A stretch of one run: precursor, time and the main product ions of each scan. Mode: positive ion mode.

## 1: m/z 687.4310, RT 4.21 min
175.1029=15;
177.1097=70;
188.1037=54;
199.1284=45;
219.1198=28;
221.1369=100;
239.1483=25;
263.1486=21;
265.1639=50;
266.1763=23;
353.2139=20;
371.2217=21;
397.2412=20;
398.2519=15;
401.2552=16;
415.2587=27;
487.8622=20;
558.7438=15;
567.3029=17;
590.3888=16;
655.3351=16;
657.3934=16

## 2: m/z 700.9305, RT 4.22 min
175.1054=36;
177.1118=59;
199.1242=52;
221.1380=100;
243.1513=19;
263.1436=16;
265.1642=19;
266.1662=13;
284.1846=14;
287.1548=12;
309.1907=25;
327.2052=27;
333.1891=12;
347.8559=16;
371.2170=12;
397.2495=17;
441.2758=25;
489.9076=16;
494.0179=12;
510.9084=13;
569.3088=15;
606.3742=12

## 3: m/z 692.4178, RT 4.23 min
179.1323=40;
182.0578=38;
219.1191=42;
221.1439=65;
223.1547=29;
266.1799=50;
333.1870=28;
425.1598=35;
426.7185=28;
487.3305=43;
524.2727=38;
540.9727=44;
553.3039=30;
556.1934=46;
564.1063=46;
570.5860=39;
614.2027=31;
639.3519=39;
643.3444=34;
689.3770=100;
689.8799=38;
690.3674=28

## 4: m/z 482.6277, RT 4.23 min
287.1464=90;
391.1982=67;
393.2091=91;
437.2390=100

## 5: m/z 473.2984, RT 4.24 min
188.1017=74;
189.1246=66;
196.0758=54;
219.0748=73;
246.1687=53;
288.9150=65;
304.9589=56;
306.1408=64;
314.1485=56;
326.2040=73;
337.1651=69;
349.1773=66;
354.2183=54;
374.9850=73;
375.2076=90;
383.0090=66;
395.0167=100;
411.1953=68;
449.0911=53;
465.2694=67;
468.2468=65;
469.2479=94

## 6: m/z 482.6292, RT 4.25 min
177.1108=55;
195.1230=42;
218.1063=58;
222.1465=33;
303.1429=33;
349.1823=50;
391.1985=46;
393.2063=66;
394.2049=45;
437.2349=100;
467.2220=36

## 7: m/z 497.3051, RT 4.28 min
177.1135=100;
199.1263=43;
287.0857=37;
287.1527=38;
328.6761=36;
347.1705=42;
349.1817=75;
393.2079=56;
437.2300=41;
479.2581=38;
481.2661=57

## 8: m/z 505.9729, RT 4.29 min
166.0897=61;
177.1078=50;
178.1129=76;
195.0872=42;
243.1261=33;
305.1587=100;
306.1515=51;
327.1975=56;
358.1758=41;
372.2213=35;
374.1277=47;
400.4656=49;
436.2323=39;
437.2379=54;
460.2112=39;
482.2590=69;
483.9361=42

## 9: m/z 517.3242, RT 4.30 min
177.1106=100;
219.1175=57;
221.1402=59;
247.1061=48;
331.1726=93;
339.9915=52;
371.2191=55;
375.1968=88;
393.2071=45;
395.4815=55;
419.2300=71;
437.2396=89;
496.9409=75;
507.2781=75

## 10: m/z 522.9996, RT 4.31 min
175.0881=33;
177.1119=100;
188.1044=41;
221.1336=47;
240.1101=45;
349.1830=56;
374.9075=31;
437.2366=38;
479.2492=38;
482.2681=41;
513.7719=31

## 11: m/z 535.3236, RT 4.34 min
177.1117=100;
195.1247=23;
259.0851=29;
283.1770=24;
305.1554=24;
314.1516=22;
349.1847=76;
393.2121=39;
398.2217=24;
437.2350=25;
481.2583=32;
484.2313=23;
523.2667=32;
525.2794=35;
525.3084=28

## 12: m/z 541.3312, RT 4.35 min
177.1140=100;
221.1396=53;
287.1443=39;
309.1919=40;
349.1846=83;
393.2089=85;
394.2120=51;
435.2187=80;
437.2331=52;
481.2667=79;
525.3008=38

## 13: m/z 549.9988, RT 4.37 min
177.1136=100;
197.1064=23;
199.1273=23;
221.1356=48;
222.1546=21;
239.1523=22;
240.1185=22;
265.1675=31;
283.1745=20;
315.1468=21;
349.1844=27;
402.6999=19;
419.2192=36;
420.1964=19;
521.2935=24;
523.2575=20;
525.2888=37;
526.2753=22;
526.3063=19;
526.4908=23;
535.2631=22

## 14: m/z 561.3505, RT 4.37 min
177.1111=76;
188.1030=34;
199.1251=34;
221.1370=100;
267.1775=31;
289.1655=27;
293.7002=28;
327.2068=28;
375.2025=42;
393.2148=50;
415.2539=27;
437.2388=51;
463.2658=28;
481.2578=42;
503.3111=32;
507.2849=27;
523.2700=28;
523.9212=28;
525.2827=41;
558.3053=27

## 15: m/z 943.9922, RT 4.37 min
315.0714=17;
325.1589=12;
335.2220=12;
339.9908=13;
489.0672=14;
498.8057=13;
502.0408=12;
518.8690=17;
694.8778=16;
705.1318=16;
705.1879=17;
755.3237=14;
758.9323=13;
761.0107=20;
780.9490=13;
785.0257=12;
829.1135=15;
837.1854=15;
840.8315=12;
903.9550=12;
942.4628=13;
943.9946=100

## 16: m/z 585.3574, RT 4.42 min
166.0923=67;
177.1123=100;
199.1212=42;
221.1360=96;
261.1241=35;
305.1559=58;
349.1765=62;
393.2098=47;
419.2253=76;
437.2308=39;
479.2403=52;
480.2409=37;
481.2564=76;
544.2892=39;
551.3051=58

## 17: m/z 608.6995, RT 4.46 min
176.0231=18;
177.1148=100;
188.1001=50;
221.1402=50;
265.1595=26;
267.1794=22;
305.1493=18;
309.1869=26;
311.2194=29;
311.9399=19;
315.1775=24;
326.2430=22;
327.1977=40;
328.2020=18;
329.1318=21;
358.6852=18;
380.1857=30;
380.4592=24;
479.2660=20;
498.4847=20;
534.7684=20;
597.0435=25

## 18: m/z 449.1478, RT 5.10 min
225.1963=13;
239.0446=4;
261.0996=4;
337.0220=100;
338.0264=5;
393.0867=48;
394.0848=5

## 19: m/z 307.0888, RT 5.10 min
176.1518=6;
186.0368=4;
191.1521=5;
194.0813=5;
197.0933=6;
213.0473=100;
214.0516=20;
215.0411=4;
226.1330=4;
238.0370=4;
273.1772=4;
290.1263=4;
300.0668=4;
305.1559=12;
307.0870=5

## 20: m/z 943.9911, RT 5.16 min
330.1108=12;
421.1324=10;
445.0886=12;
448.8748=15;
467.2328=21;
473.2086=10;
508.9787=17;
598.4238=13;
602.6987=11;
658.5020=11;
661.9862=13;
669.8513=14;
680.0893=10;
683.6308=11;
687.8685=11;
702.9415=11;
748.5532=12;
751.8441=11;
769.9594=15;
770.2930=10;
811.8593=13;
943.9924=100

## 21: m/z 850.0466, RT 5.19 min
221.1423=7;
238.0771=6;
317.1788=6;
358.8309=7;
390.1162=9;
417.2051=7;
438.1125=6;
449.0124=6;
500.9474=7;
503.0598=6;
505.1178=7;
523.4640=7;
545.1370=8;
574.4934=8;
631.2300=10;
631.8927=7;
636.8109=6;
702.9156=6;
728.2518=9;
737.6429=6;
808.0002=100;
808.9908=24

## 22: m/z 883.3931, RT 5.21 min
211.2078=38;
261.0375=41;
263.0779=4;
335.0731=100;
336.0848=7;
355.2473=30;
373.2583=13;
388.1306=5;
425.1554=19

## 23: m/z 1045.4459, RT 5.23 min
202.0536=5;
261.0378=23;
290.2189=8;
312.0679=6;
335.0713=100;
336.0793=15;
373.2571=6;
425.1464=11;
426.0892=9;
451.6990=7;
456.1943=6;
465.0099=8;
569.2020=5;
620.0814=8;
730.9211=6;
745.6082=7;
753.0033=5;
755.4099=7;
799.1794=6;
816.9363=8;
921.9971=9;
928.4470=8

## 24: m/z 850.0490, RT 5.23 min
237.0449=7;
267.9175=6;
306.1975=7;
357.9874=11;
375.1520=9;
382.0932=9;
425.1611=6;
491.0239=7;
499.0996=7;
518.6652=8;
530.9625=8;
557.0340=6;
561.0880=6;
575.4959=7;
714.4015=8;
770.9775=10;
807.9976=100;
808.5016=7;
808.9968=12;
809.1255=7;
810.0479=7;
848.4059=7

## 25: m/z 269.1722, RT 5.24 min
183.1783=11;
207.0781=10;
213.1264=8;
219.0206=12;
240.2325=100;
254.2474=12;
254.2796=9;
259.0660=10

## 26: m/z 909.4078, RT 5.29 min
236.0875=8;
237.2218=10;
255.1486=9;
261.0363=34;
311.2583=55;
312.2563=12;
317.0634=9;
335.0740=39;
357.0558=19;
381.2608=63;
382.2654=10;
399.2739=14;
400.2744=9;
495.2953=9;
534.1373=16;
553.2795=100;
554.2836=17;
555.2747=9;
571.2843=10;
637.5588=9;
729.3079=17;
730.3065=17

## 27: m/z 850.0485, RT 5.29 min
213.1185=8;
233.0708=8;
263.1509=7;
278.9576=8;
283.2300=7;
298.9265=7;
387.9995=9;
409.1664=12;
480.1441=8;
481.1151=8;
487.6603=8;
533.0638=7;
538.9716=8;
556.9395=8;
626.1226=9;
627.7011=9;
637.9751=7;
642.6758=8;
657.1760=7;
807.9996=100;
809.0074=14;
848.4612=8

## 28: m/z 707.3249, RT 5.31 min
173.0193=12;
211.1998=11;
261.0379=86;
262.0460=13;
335.0742=100;
336.0761=15;
355.2441=8;
359.0496=4;
373.1412=4;
396.2895=4;
409.1612=26;
410.1696=5;
425.1515=9;
460.2496=4;
480.1589=5

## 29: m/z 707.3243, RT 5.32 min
173.0218=15;
217.0497=4;
243.0282=5;
261.0353=72;
262.0402=6;
263.0463=4;
335.0729=100;
336.0766=9;
355.2438=8;
373.2478=4;
409.1622=24;
410.1596=6;
425.1361=6

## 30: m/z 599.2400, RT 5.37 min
166.0405=13;
183.0499=9;
204.0992=14;
205.0599=14;
222.0760=15;
226.0662=56;
227.0731=10;
286.0959=100;
303.1560=12;
346.1211=17;
409.1633=43;
410.1570=10;
425.0984=13;
425.1283=14;
426.1313=15;
430.2463=9;
443.1330=13;
481.2781=13;
497.1479=12;
516.7844=10;
530.5314=10;
571.0015=10

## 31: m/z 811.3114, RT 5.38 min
409.1608=18;
410.1725=4;
425.1362=100;
426.1414=17;
427.1378=5

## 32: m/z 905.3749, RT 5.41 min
267.1177=10;
286.1007=11;
335.0723=14;
336.0779=22;
357.0585=97;
358.0568=11;
359.0675=11;
359.1981=12;
457.2169=11;
486.0881=10;
518.9320=10;
533.1216=100;
567.2766=12;
571.0080=15;
576.3049=11;
584.1251=10;
657.6938=11;
659.0665=12;
678.9445=12;
729.3141=96;
730.3101=52;
753.5522=12

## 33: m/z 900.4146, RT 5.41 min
164.0661=7;
251.1260=9;
261.0416=21;
277.9894=6;
283.1591=8;
283.9507=7;
285.2346=6;
335.0731=100;
336.0792=21;
357.0543=12;
404.0650=8;
409.1529=19;
504.2804=7;
533.1317=19;
562.1741=6;
601.1719=6;
610.3123=7;
612.7247=6;
619.1011=7;
692.3771=7;
729.3011=16;
807.9950=16

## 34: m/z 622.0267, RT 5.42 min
216.0663=9;
216.1272=9;
217.1150=10;
235.1283=11;
252.2214=11;
340.1124=10;
397.8764=9;
409.1678=52;
419.2201=10;
430.1862=13;
462.1075=9;
475.0058=11;
481.4097=12;
507.2393=14;
519.8183=10;
525.2809=9;
541.0743=11;
547.2693=9;
563.5076=13;
605.2999=8;
612.3080=10;
622.0286=100

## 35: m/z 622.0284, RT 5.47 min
203.1383=14;
205.0976=11;
221.1379=17;
294.8266=12;
297.2021=11;
342.9769=13;
349.1945=12;
366.0105=10;
371.2253=11;
393.9898=19;
397.1261=18;
434.7007=16;
440.3190=15;
463.7541=12;
495.9267=13;
501.1756=11;
502.2626=13;
522.1154=10;
568.2062=11;
605.3564=11;
609.0837=15;
622.0290=100

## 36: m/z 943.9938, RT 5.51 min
203.1785=13;
207.1784=11;
219.1735=15;
229.1970=11;
233.1878=12;
285.2231=23;
309.2478=13;
313.1820=11;
313.2658=20;
421.3493=59;
422.3458=35;
439.3551=100;
440.3611=28;
441.3590=33;
462.2095=11;
550.4468=11;
599.5245=12;
641.9891=15;
707.3853=11;
735.7458=13;
927.9908=12;
944.0051=51

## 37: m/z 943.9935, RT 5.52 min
215.1818=10;
225.1674=13;
251.0600=11;
260.9211=9;
311.1516=8;
314.2526=12;
324.1066=10;
327.2712=11;
335.0717=9;
405.1734=8;
421.3435=39;
422.3589=10;
428.2152=9;
439.3570=100;
440.3557=33;
441.3567=13;
450.2095=9;
568.2957=9;
597.3911=13;
621.6910=9;
786.0109=12;
943.9974=68

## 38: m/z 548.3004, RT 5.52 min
169.9879=15;
177.1174=19;
194.9892=14;
199.1228=30;
199.1873=22;
215.0788=15;
215.1415=25;
225.0884=21;
250.9921=21;
300.0668=20;
320.0525=21;
330.1589=32;
331.1562=17;
333.0056=15;
337.0614=17;
398.0228=18;
412.1977=16;
423.2149=100;
424.2272=38;
429.1442=15;
532.0693=21;
545.9761=17

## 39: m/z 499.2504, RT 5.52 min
175.1136=9;
181.1013=7;
185.1334=8;
193.1722=8;
217.0810=12;
217.1542=6;
251.0723=8;
304.8258=6;
313.9826=8;
314.1412=7;
326.2141=7;
330.9792=8;
339.1759=7;
355.9423=8;
356.1586=6;
398.2796=6;
403.2044=6;
411.1165=8;
412.1529=6;
428.1548=7;
452.9041=11;
499.2495=100

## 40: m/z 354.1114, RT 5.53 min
173.1014=6;
206.0410=6;
209.0417=4;
210.0806=7;
221.0988=9;
232.9187=4;
255.1322=7;
270.1801=13;
271.1178=7;
274.1061=5;
274.9910=3;
289.1628=6;
299.1282=5;
319.1920=5;
336.0729=7;
336.1986=8;
354.1092=100

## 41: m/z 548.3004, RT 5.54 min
199.1205=26;
199.9659=11;
211.0771=11;
262.1234=14;
267.0972=15;
318.8990=12;
330.3043=14;
331.1467=22;
337.1021=12;
349.0451=15;
350.6741=17;
356.1402=12;
357.0687=11;
384.9129=12;
418.2140=15;
421.2102=13;
423.2157=100;
439.8940=13;
466.9137=12;
485.3056=12;
504.2844=14;
531.1058=17

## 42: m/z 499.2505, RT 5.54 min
179.1557=7;
194.0156=13;
211.1138=13;
244.1304=17;
246.1290=9;
250.0013=8;
251.0396=12;
258.9723=11;
321.1024=8;
358.2771=9;
374.9006=10;
377.8853=9;
383.1983=9;
398.1819=9;
409.1751=10;
435.0284=7;
445.2303=11;
450.7861=8;
497.2101=9;
497.2781=41;
497.3813=7;
499.2515=100

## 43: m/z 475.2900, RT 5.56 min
180.1129=19;
211.0785=16;
211.1341=100;
212.1350=25;
229.1465=25;
230.1418=14;
252.9742=16;
284.7958=15;
301.1117=12;
329.0133=17;
331.3204=13;
342.0854=12;
344.1107=15;
361.1967=12;
414.2489=12;
417.2034=12;
434.8265=21;
444.1783=13;
457.1265=11;
461.2561=13;
473.1999=17;
473.2976=14

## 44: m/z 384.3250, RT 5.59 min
169.1021=15;
199.1454=13;
215.1508=18;
219.1382=11;
229.1709=12;
239.1775=14;
247.1007=9;
249.0512=12;
252.0816=7;
257.1927=17;
282.2064=11;
301.0855=7;
305.1177=18;
313.2112=16;
314.2717=13;
314.9469=11;
331.1281=17;
343.1285=10;
359.1306=16;
381.0956=7;
381.2569=15;
384.3225=100

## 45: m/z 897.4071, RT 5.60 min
173.0195=6;
243.0277=6;
261.0382=27;
263.0493=7;
263.9363=6;
290.2153=5;
309.2489=6;
335.0735=100;
336.0781=13;
351.2429=6;
369.2617=8;
370.2665=8;
399.0851=5;
401.2912=6;
416.8427=6;
479.9306=5;
562.7775=5;
564.9177=5;
579.3758=6;
614.9166=6;
637.0251=5;
697.3929=7

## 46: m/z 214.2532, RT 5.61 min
179.9940=12;
214.2503=100

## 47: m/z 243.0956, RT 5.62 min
168.0574=5;
174.0373=12;
187.0424=5;
191.1777=5;
194.0814=6;
195.0901=10;
200.0496=4;
201.0459=73;
202.0529=6;
203.0420=15;
205.0014=7;
209.1991=7;
213.0442=26;
227.0650=54;
228.0704=100;
229.0723=25;
234.9377=5;
243.0949=84

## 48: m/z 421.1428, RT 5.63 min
175.0083=13;
177.0573=11;
188.0572=9;
190.0733=9;
199.0885=10;
199.1248=11;
220.1231=10;
232.1015=100;
233.0628=12;
233.1017=27;
234.1076=12;
234.1903=11;
248.0501=11;
258.0397=10;
259.0804=10;
260.0898=11;
274.0563=11;
290.1227=10;
295.1181=10;
341.1796=9;
384.0611=10;
419.2187=11

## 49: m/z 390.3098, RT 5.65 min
166.1187=5;
194.1163=5;
209.1305=32;
216.1190=4;
220.0221=5;
239.0263=4;
253.0924=4;
254.0597=7;
256.0605=5;
275.1054=7;
276.0119=6;
291.2083=100;
291.3419=4;
292.2109=15;
292.2298=14;
369.1324=4

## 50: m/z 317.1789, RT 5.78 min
196.8576=11;
197.1056=9;
202.1129=8;
203.1515=9;
216.1243=35;
219.1748=100;
220.1415=9;
224.2334=10;
231.1755=7;
238.1355=6;
251.1103=9;
255.2492=13;
258.1514=6;
261.0907=9;
273.2201=9;
277.1184=8;
285.0909=9;
285.2592=9;
287.2335=9;
297.0473=6;
314.2106=7;
315.1874=13

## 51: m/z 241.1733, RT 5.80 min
185.1315=5;
241.1731=100

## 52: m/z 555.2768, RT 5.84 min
200.1038=1;
258.0692=1;
270.1344=1;
274.1813=1;
300.1754=1;
306.1310=1;
320.0107=1;
321.1177=1;
324.0421=1;
339.0529=1;
345.0335=1;
359.1567=1;
361.1775=1;
370.0250=1;
386.1182=1;
391.0776=1;
415.2005=1;
419.0603=1;
437.1928=1;
453.1610=1;
499.1463=1;
555.2764=100

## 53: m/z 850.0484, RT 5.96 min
347.1164=8;
357.2151=7;
362.8460=6;
406.9555=5;
419.1733=6;
426.1437=7;
437.1847=7;
500.1094=5;
508.1820=7;
512.7045=5;
514.8272=5;
526.1166=11;
551.0254=5;
563.3301=8;
663.0660=6;
668.0519=6;
696.9927=5;
702.9322=6;
735.9258=6;
805.8448=6;
808.0011=100;
809.0092=16

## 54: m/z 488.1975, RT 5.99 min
167.9897=70;
185.0129=56;
196.9480=53;
204.0229=53;
215.0519=46;
238.0553=63;
241.1798=59;
247.0711=50;
255.1365=48;
256.0261=46;
261.9813=66;
275.1524=70;
339.2268=43;
342.2367=52;
347.1673=53;
385.1985=47;
394.1729=63;
417.2661=56;
483.2700=56;
484.1273=46;
486.3164=100;
486.3844=59

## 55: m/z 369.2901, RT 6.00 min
206.0423=9;
215.1809=12;
221.1228=9;
226.9992=9;
231.1495=41;
247.2454=8;
255.1232=8;
258.0399=6;
268.0428=11;
268.1809=9;
279.0206=10;
280.1909=6;
287.2105=67;
288.2140=35;
289.0520=9;
308.0273=8;
316.0441=12;
316.1157=8;
331.2111=6;
351.1062=6;
351.3058=11;
369.2889=100

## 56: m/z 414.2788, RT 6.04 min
237.1278=100;
238.1310=15;
315.1744=52;
316.1783=13

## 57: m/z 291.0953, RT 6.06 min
186.0383=5;
213.0490=100;
214.0511=9;
291.0951=72

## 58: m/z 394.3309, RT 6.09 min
174.1495=11;
214.0406=6;
219.1708=6;
239.9543=7;
261.2180=19;
282.0693=5;
300.1598=6;
319.2901=7;
336.2879=8;
338.1060=6;
339.0371=6;
358.3035=6;
359.2501=5;
360.0723=9;
361.1729=5;
362.0874=5;
376.1589=5;
376.3224=56;
377.3217=24;
379.3185=12;
392.3284=7;
394.3285=100

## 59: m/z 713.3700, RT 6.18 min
254.0390=13;
316.1280=10;
326.1255=10;
373.1040=11;
374.1570=12;
391.1131=11;
407.1441=11;
409.1713=10;
416.1379=12;
434.2189=11;
440.1864=11;
447.2500=10;
460.2224=10;
469.7825=10;
497.1517=11;
503.0522=16;
544.9548=10;
573.6600=10;
629.4807=15;
676.1332=15;
711.3503=19;
713.3707=100

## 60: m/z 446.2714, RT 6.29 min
171.0807=13;
183.0980=23;
189.0831=10;
201.1086=13;
211.1322=29;
227.9844=11;
238.1119=18;
242.1266=30;
257.0756=10;
268.1035=13;
269.1633=9;
274.9385=8;
283.1904=11;
285.1266=19;
302.0692=10;
304.1554=100;
324.2019=71;
341.1457=17;
342.1555=9;
350.1843=66;
359.1515=17;
367.2165=30

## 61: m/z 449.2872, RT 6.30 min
162.0699=4;
199.1214=16;
200.1235=4;
225.1018=19;
242.1264=42;
243.1287=6;
268.1057=36;
269.1073=4;
285.1339=5;
286.1336=5;
304.1539=7;
324.2038=95;
325.2072=25;
350.1830=100;
351.1866=22;
353.2430=23;
367.2089=16;
368.2170=4

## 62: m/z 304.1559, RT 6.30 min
162.0669=23;
162.1332=15;
171.0712=70;
180.0782=100;
189.0885=18;
191.1581=17;
193.1705=10;
204.1339=11;
210.2290=17;
225.0898=45;
226.0891=11;
229.1038=10;
234.0560=12;
238.1092=28;
247.1598=9;
249.0490=12;
257.2234=20;
269.1527=64;
270.1529=15;
285.1719=11;
286.1867=10;
302.0938=12

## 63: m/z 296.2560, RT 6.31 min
177.0522=6;
183.0801=5;
185.0591=5;
196.0488=7;
214.0611=6;
223.0624=5;
224.0469=6;
226.1383=5;
227.0665=32;
228.0752=12;
238.0740=6;
241.0437=5;
243.0999=41;
255.0632=14;
256.0710=45;
258.9868=7;
267.0221=7;
267.0641=37;
271.0879=7;
280.2397=5;
283.0581=26;
284.0628=100

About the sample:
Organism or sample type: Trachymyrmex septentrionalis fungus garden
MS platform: maXis
Material: fungus garden
Extract: dichloromethane/methanol
Method: C18 reversed phase, ESI, maXis Q-TOF
Data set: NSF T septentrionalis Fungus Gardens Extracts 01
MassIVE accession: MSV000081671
